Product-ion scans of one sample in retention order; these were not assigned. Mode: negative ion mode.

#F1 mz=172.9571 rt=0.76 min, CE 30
154.9465	100
172.9572	14

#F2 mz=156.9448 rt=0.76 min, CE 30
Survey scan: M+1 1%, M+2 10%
96.9414	100
59.0127	58
156.9447	35
64.9514	12

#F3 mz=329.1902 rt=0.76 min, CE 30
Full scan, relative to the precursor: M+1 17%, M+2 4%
329.1928	100
124.0064	52
61.9872	34
251.2130	33
247.1337	23
246.9401	22
254.9054	22
59.0127	20
96.9592	20
300.0341	18
314.8742	18
268.9221	17
203.1432	14
63.9614	12
239.2126	10
301.8475	9
235.0391	9
285.2585	8
203.0501	8
79.9448	8
80.9958	7

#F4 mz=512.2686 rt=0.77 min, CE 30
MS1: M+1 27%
512.2687	100
434.8069	1

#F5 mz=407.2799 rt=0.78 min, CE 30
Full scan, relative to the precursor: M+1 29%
407.2802	100
112.9846	1
59.0127	1
322.0468	1

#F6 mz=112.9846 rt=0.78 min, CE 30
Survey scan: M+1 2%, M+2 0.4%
68.9947	100
112.9846	7

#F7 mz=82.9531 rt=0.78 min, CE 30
82.9531	100
66.9582	4

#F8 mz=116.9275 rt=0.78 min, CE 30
116.9276	100
99.9248	11
73.0285	1

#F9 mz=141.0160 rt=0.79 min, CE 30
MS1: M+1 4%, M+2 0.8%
59.0127	100

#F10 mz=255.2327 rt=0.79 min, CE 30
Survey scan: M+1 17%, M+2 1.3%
255.2330	100
172.9573	10
154.9466	9
194.9396	2
176.9284	1
236.8959	1

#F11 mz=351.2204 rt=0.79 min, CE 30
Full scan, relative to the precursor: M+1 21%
351.2181	100
255.2327	95
273.1948	50
271.1338	33
96.9591	31
271.0614	28
269.2123	17
271.0975	8
172.9577	8
79.9563	6
274.8809	5
269.2479	5
292.8909	5
332.8453	5

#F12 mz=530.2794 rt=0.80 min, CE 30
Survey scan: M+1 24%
530.2798	100
229.1259	3
263.2415	2
177.0664	2
122.9748	2
500.7405	2
317.1672	2
484.3632	2
180.8487	2

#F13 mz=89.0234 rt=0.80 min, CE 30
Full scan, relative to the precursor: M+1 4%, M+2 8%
89.0234	100
71.0127	3
87.0078	2
72.9925	1

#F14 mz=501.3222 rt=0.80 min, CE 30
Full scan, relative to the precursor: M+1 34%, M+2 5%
501.3222	100
409.3109	1

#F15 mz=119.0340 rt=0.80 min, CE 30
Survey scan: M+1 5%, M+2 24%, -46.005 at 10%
59.0127	100
101.9230	71
61.9872	50
96.0106	42

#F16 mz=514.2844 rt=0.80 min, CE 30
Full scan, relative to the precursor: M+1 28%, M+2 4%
514.2845	100

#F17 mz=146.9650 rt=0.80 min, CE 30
61.9873	100
57.9745	6

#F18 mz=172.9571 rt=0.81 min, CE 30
154.9466	100
172.9573	14

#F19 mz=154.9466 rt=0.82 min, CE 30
59.0127	100
154.9465	32

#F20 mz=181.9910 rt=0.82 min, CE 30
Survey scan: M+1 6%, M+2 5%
181.9911	100
138.0551	3
78.9848	1

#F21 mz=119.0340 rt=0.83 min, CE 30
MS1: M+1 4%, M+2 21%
79.9563	100
61.9873	32
94.0290	32
93.0335	18
108.8723	14

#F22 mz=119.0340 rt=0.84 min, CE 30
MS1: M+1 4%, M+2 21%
79.9564	100
93.0336	38
94.0289	25
61.9873	20
85.8816	13
112.0539	13
83.0111	12
55.8958	12

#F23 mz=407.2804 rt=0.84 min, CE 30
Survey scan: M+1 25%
407.2802	100
59.0127	1
405.2650	1

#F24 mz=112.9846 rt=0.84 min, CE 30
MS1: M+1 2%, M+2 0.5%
68.9947	100
112.9846	8

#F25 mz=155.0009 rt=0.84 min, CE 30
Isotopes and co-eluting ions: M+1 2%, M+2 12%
59.0128	100

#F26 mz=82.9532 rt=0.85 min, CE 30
82.9531	100
66.9581	4

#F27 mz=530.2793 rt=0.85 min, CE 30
530.2816	100
61.9873	4
378.1860	3
519.4143	3
96.9595	3
288.8467	3
226.8505	2

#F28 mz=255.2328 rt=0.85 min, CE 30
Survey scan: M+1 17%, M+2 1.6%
255.2329	100
172.9573	17
154.9466	16
194.9393	3
176.9287	1
173.0604	1

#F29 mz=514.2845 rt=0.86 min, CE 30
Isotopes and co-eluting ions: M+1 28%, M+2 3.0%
514.2845	100
61.9873	1

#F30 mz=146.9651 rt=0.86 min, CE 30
61.9873	100
57.9746	36

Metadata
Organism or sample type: Mus musculus
Acquired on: Thermo Q Exactive HF-X Orbitrap
Sample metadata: method: HILIC negative mode; genotype: wild type; treatment: fed (control); extract: acetonitrile/methanol/water 4/4/2; material: Liver; chromatography: HILIC; Merck ZIC-HILIC (2.1x100 mm, 3.5 μm)
Title: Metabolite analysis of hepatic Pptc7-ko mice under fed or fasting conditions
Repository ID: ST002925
